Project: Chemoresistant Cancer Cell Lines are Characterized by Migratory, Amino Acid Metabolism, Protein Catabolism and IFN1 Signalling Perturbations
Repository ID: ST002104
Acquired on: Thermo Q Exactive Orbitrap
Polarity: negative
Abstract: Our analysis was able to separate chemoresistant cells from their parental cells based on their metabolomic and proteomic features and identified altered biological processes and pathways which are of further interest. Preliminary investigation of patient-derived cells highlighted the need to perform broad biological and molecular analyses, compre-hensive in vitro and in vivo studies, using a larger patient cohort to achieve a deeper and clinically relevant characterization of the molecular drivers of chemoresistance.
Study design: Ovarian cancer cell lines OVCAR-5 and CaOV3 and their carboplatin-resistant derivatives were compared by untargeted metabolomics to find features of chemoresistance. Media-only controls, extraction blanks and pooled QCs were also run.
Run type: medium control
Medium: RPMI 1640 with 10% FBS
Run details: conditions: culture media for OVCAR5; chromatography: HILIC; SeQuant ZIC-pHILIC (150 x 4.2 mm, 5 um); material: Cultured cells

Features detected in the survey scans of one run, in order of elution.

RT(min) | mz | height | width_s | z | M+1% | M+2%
11.03 | 338.7141 | 2.2e5 | 25 | - | - | -
11.04 | 145.0693 | 2.1e6 | 5 | - | - | -
11.04 | 145.0281 | 2.0e6 | 4 | - | - | -
11.04 | 146.0461 | 7.3e5 | 8 | - | - | -
11.04 | 314.1266 | 3.7e5 | 13 | - | - | -
11.04 | 219.1749 | 2.6e5 | 32 | - | - | -
11.04 | 363.7327 | 2.3e5 | 5 | - | - | -
11.06 | 116.9343 | 7.0e5 | 59 | - | - | -
11.06 | 159.0659 | 4.8e5 | 13 | - | - | -
11.06 | 239.0591 | 4.5e5 | 17 | - | - | -
11.06 | 167.0574 | 3.5e5 | 18 | - | - | -
11.06 | 147.0294 | 3.3e5 | 13 | - | - | -
11.06 | 307.7607 | 2.4e5 | 20 | - | - | -
11.06 | 339.0076 | 2.2e5 | 15 | - | - | -
11.06 | 313.7333 | 2.0e5 | 9 | - | - | -
11.07 | 585.2031 | 1.4e6 | 21 | - | - | -
11.07 | 359.0161 | 1.1e6 | 11 | - | - | -
11.07 | 399.6652 | 9.1e5 | 24 | - | - | -
11.07 | 492.5933 | 5.8e5 | 17 | - | - | -
11.07 | 227.9666 | 2.5e5 | 9 | - | - | -
11.07 | 215.0667 | 2.2e5 | 14 | - | - | -
11.09 | 401.6628 | 2.2e6 | 26 | - | - | -
11.09 | 587.2008 | 1.5e6 | 19 | 1 | 30 | 41
11.09 | 405.6586 | 1.1e6 | 26 | - | - | -
11.09 | 470.6315 | 9.6e5 | 22 | - | - | -
11.09 | 478.6236 | 5.3e5 | 22 | - | - | -
11.09 | 407.6564 | 4.7e5 | 20 | - | - | -
11.09 | 336.8727 | 4.1e5 | 11 | - | - | -
11.09 | 811.3712 | 4.0e5 | 7 | - | - | -
11.09 | 205.8670 | 3.8e5 | 10 | - | - | -
11.09 | 267.9682 | 3.0e5 | 15 | - | - | -
11.09 | 307.8666 | 2.5e5 | 11 | - | - | -
11.09 | 229.9638 | 2.5e5 | 5 | - | - | -
11.10 | 145.0311 | 2.2e6 | 7 | - | - | -
11.10 | 247.9392 | 1.7e6 | 11 | - | - | -
11.10 | 303.7647 | 1.2e6 | 28 | - | - | -
11.10 | 227.9762 | 1.0e6 | 14 | - | - | -
11.10 | 305.7628 | 6.7e5 | 24 | - | - | -
11.10 | 301.7668 | 6.4e5 | 35 | - | - | -
11.10 | 563.5601 | 6.3e5 | 13 | - | - | -
11.10 | 229.9736 | 4.6e5 | 15 | - | - | -
11.10 | 565.5580 | 4.4e5 | 15 | - | - | -
11.10 | 249.9367 | 4.2e5 | 8 | - | - | -
11.10 | 600.3792 | 3.8e5 | 11 | - | - | -
11.10 | 425.8058 | 3.1e5 | 13 | - | - | -
11.10 | 294.7985 | 2.7e5 | 5 | - | - | -
11.10 | 394.6949 | 2.2e5 | 9 | - | - | -
11.12 | 245.9414 | 1.9e6 | 12 | - | - | -
11.12 | 361.0141 | 7.2e5 | 12 | - | - | -
11.12 | 586.2059 | 4.2e5 | 23 | - | - | -
11.12 | 358.0207 | 3.2e5 | 10 | - | - | -
11.12 | 212.8615 | 2.9e5 | 14 | - | - | -
11.13 | 740.4933 | 2.0e6 | 44 | 1 | 43 | -
11.13 | 145.0727 | 1.9e6 | 8 | - | - | -
11.13 | 356.0227 | 5.7e5 | 15 | - | - | -
11.13 | 561.5624 | 5.4e5 | 15 | - | - | -
11.13 | 490.5955 | 4.8e5 | 19 | - | - | -
11.13 | 345.8375 | 2.3e5 | 11 | - | - | -
11.15 | 150.0393 | 1.2e6 | 13 | - | - | -
11.15 | 154.0572 | 6.1e5 | 12 | - | - | -
11.15 | 287.7973 | 4.7e5 | 44 | - | - | -
11.15 | 823.5528 | 3.4e5 | 11 | - | - | -
11.16 | 403.6609 | 2.2e6 | 24 | - | - | -
11.16 | 597.3859 | 1.8e6 | 15 | 1 | 36 | -
11.16 | 487.3051 | 2.6e5 | 10 | - | - | -
11.16 | 132.8631 | 2.6e5 | 10 | - | - | -
11.16 | 392.6974 | 2.5e5 | 6 | - | - | -
11.18 | 175.0609 | 6.2e5 | 39 | - | - | -
11.18 | 494.5914 | 5.2e5 | 16 | - | - | -
11.18 | 203.8683 | 4.2e5 | 23 | - | - | -
11.18 | 145.9357 | 3.1e5 | 5 | - | - | -
11.18 | 130.9309 | 2.6e5 | 13 | - | - | -
11.18 | 148.0568 | 2.3e5 | 22 | - | - | -
11.19 | 145.0974 | 3.4e5 | 22 | - | - | -
11.21 | 286.9385 | 6.2e5 | 16 | - | - | -
11.21 | 515.7401 | 2.3e5 | 11 | - | - | -
11.22 | 318.7236 | 6.3e5 | 54 | - | - | -
11.24 | 288.9364 | 5.0e5 | 14 | - | - | -
11.27 | 199.1339 | 2.9e5 | 42 | - | - | -
11.27 | 354.0332 | 2.0e5 | 8 | - | - | -
11.28 | 245.9502 | 4.3e5 | 5 | - | - | -
11.28 | 414.1701 | 3.5e5 | 11 | - | - | -
11.28 | 742.4970 | 2.8e5 | 11 | - | - | -
11.28 | 157.1228 | 2.4e5 | 15 | - | - | -
11.28 | 313.7339 | 2.1e5 | 15 | - | - | -
11.30 | 229.0325 | 2.3e5 | 6 | - | - | -
11.31 | 210.8629 | 3.8e5 | 12 | - | - | -
11.34 | 225.0641 | 6.3e5 | 10 | - | - | -
11.34 | 145.0037 | 6.0e5 | 11 | - | - | -
11.34 | 305.7282 | 3.6e5 | 15 | - | - | -
11.34 | 321.6964 | 3.3e5 | 12 | - | - | -
11.34 | 224.8014 | 3.1e5 | 24 | - | - | -
11.34 | 116.0502 | 2.6e5 | 7 | - | - | -
11.36 | 283.0780 | 5.0e5 | 10 | - | - | -
11.36 | 187.0972 | 4.2e5 | 9 | - | - | -
11.39 | 216.7951 | 1.0e6 | 20 | - | - | -
11.39 | 573.1145 | 6.9e5 | 12 | - | - | -
11.39 | 288.1560 | 6.4e5 | 26 | - | - | -
11.39 | 303.7302 | 3.6e5 | 15 | - | - | -
11.39 | 185.1053 | 2.8e5 | 9 | - | - | -
